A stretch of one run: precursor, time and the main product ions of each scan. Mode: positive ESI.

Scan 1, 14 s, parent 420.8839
mz,intensity
80.9483,60
82.9453,8
90.9770,3
120.0032,7
134.0188,1
138.9064,1
140.9034,1
143.0312,1
158.9634,1
169.9855,3
173.0294,3
177.0243,5
177.0605,1
191.0399,100
191.0763,23
216.9222,3
226.9509,3
245.0738,14
246.0774,1
248.8060,3
266.8169,1
302.9372,2
305.1062,1
306.7646,7
306.9569,2
306.9764,2

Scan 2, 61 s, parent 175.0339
mz,intensity
55.9352,15
67.0034,4
78.9976,11
80.9150,5
88.9689,22
90.9480,8
97.0077,26
106.9921,82
107.9507,13
113.9638,5
114.9717,6
125.0024,100
125.9611,16
128.9506,89
130.0651,7
133.9267,7
135.9451,52
141.9499,5
146.9106,5
146.9610,36
151.9374,7
153.9558,14
158.0025,42
158.0600,5
158.9614,7
175.0336,30

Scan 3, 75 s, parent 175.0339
mz,intensity
53.9747,3
55.9352,14
64.9277,3
70.9585,5
72.9377,7
78.9976,7
81.9261,4
87.8619,4
88.9529,5
88.9690,15
90.9481,6
92.9007,6
97.0078,27
97.0653,5
100.0472,4
102.9432,4
106.9921,69
107.9508,7
125.0024,100
125.9613,7
126.9556,8
128.9507,75
130.0077,5
130.0652,5
132.1606,4
133.9265,7
135.9452,32
146.0600,9
146.9613,35
148.0184,5
151.9373,10
153.9561,13
158.0023,39
158.9615,10
166.0291,10
175.0340,46

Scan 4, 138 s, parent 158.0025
mz,intensity
55.9351,43
56.9429,3
67.0546,2
70.0656,5
70.9584,4
72.0813,8
72.9376,18
73.9454,3
78.9974,17
88.9688,14
89.9402,4
90.9480,17
90.9769,17
95.0859,2
96.9611,2
97.0078,49
98.0967,6
106.9921,89
107.9506,14
108.9584,3
111.9682,6
113.9637,61
114.9716,3
125.0024,100
125.9610,11
128.9506,68
130.0078,3
131.9740,26
135.9451,35
141.1383,2
141.9583,4
146.9610,20
148.0187,2
149.9845,3
153.9557,9
158.0028,3

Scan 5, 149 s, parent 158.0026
mz,intensity
55.9351,39
56.9429,3
70.0657,5
70.9585,3
71.9298,2
72.0813,10
72.9376,15
73.9456,2
78.9975,24
88.9687,12
89.9402,4
90.9480,14
90.9770,21
95.0858,23
97.0078,54
98.0967,5
105.9351,3
106.9921,98
107.9505,15
108.9581,3
111.9683,5
112.0758,2
113.9637,58
114.9714,3
125.0024,100
125.9607,8
128.9506,69
130.0080,3
131.9740,25
135.9451,29
141.9586,3
146.9610,18
148.0183,2
149.9849,3
153.9556,7
158.0022,3

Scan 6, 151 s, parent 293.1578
mz,intensity
61.9635,3
64.0211,3
73.9960,3
80.9482,27
90.9770,100
96.9220,5
120.9615,4
123.1169,10
143.0939,10
158.9635,32
164.9200,7
171.1745,4
202.1072,8
204.8555,4
226.9506,5
233.1253,35
263.7427,4
293.1576,40

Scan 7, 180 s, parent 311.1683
mz,intensity
61.9452,4
67.9181,6
69.0243,4
80.9483,17
83.0222,6
90.9770,16
120.0813,8
123.0146,5
134.0307,4
156.0114,7
164.9211,5
208.1304,14
240.8889,5
248.9005,7
251.1361,96
252.1399,13
255.0575,8
311.1683,100

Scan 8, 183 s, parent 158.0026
mz,intensity
55.9351,29
69.0704,3
70.0657,5
72.0813,15
72.9377,11
73.9455,3
78.9975,16
81.0703,3
88.9688,9
89.9403,2
90.9479,7
90.9770,60
91.8855,3
95.0858,2
97.0078,37
98.0967,11
105.9349,2
106.9921,79
107.9505,10
108.9581,2
111.9684,6
112.0758,3
113.9637,51
114.9715,3
125.0024,100
125.9609,7
126.0059,2
128.9507,46
131.9740,21
135.9451,18
141.1384,5
141.9585,3
146.9610,16
149.9846,3
153.9556,6
158.0026,3

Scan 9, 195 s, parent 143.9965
mz,intensity
55.0550,2
56.9655,3
57.0706,1
58.0658,3
62.9298,4
72.0813,18
73.0848,1
84.9601,57
85.0765,5
86.0969,2
97.0081,5
98.0603,3
98.0968,4
100.1123,100
101.1157,3
102.9705,11
103.9559,6
114.1152,32
115.1187,2
116.9720,2
120.0236,14
120.9810,4
121.9661,24
122.0193,4
131.9618,1

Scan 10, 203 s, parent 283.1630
mz,intensity
57.0145,5
67.9180,6
80.9483,100
90.9769,29
130.0501,8
158.0471,7
200.2005,11
223.1296,26
242.1151,14

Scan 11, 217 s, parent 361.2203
mz,intensity
80.9483,13
90.9770,100
96.9220,4
140.8336,2
147.8852,2
158.9638,42
164.9203,4
226.9510,14
236.8341,2
246.2608,2
258.1820,12
259.1862,3
301.1877,52
302.1910,8
355.6647,2
361.2202,48

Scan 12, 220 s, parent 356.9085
mz,intensity
80.9483,14
86.9237,5
90.9770,100
101.9677,6
117.0445,5
133.9031,6
143.9513,6
220.9340,60
256.0309,5
259.9554,6
263.0537,6
288.9218,27
302.8835,6

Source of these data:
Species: Homo sapiens
Acquired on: Q Exactive
Material: blood plasma
Data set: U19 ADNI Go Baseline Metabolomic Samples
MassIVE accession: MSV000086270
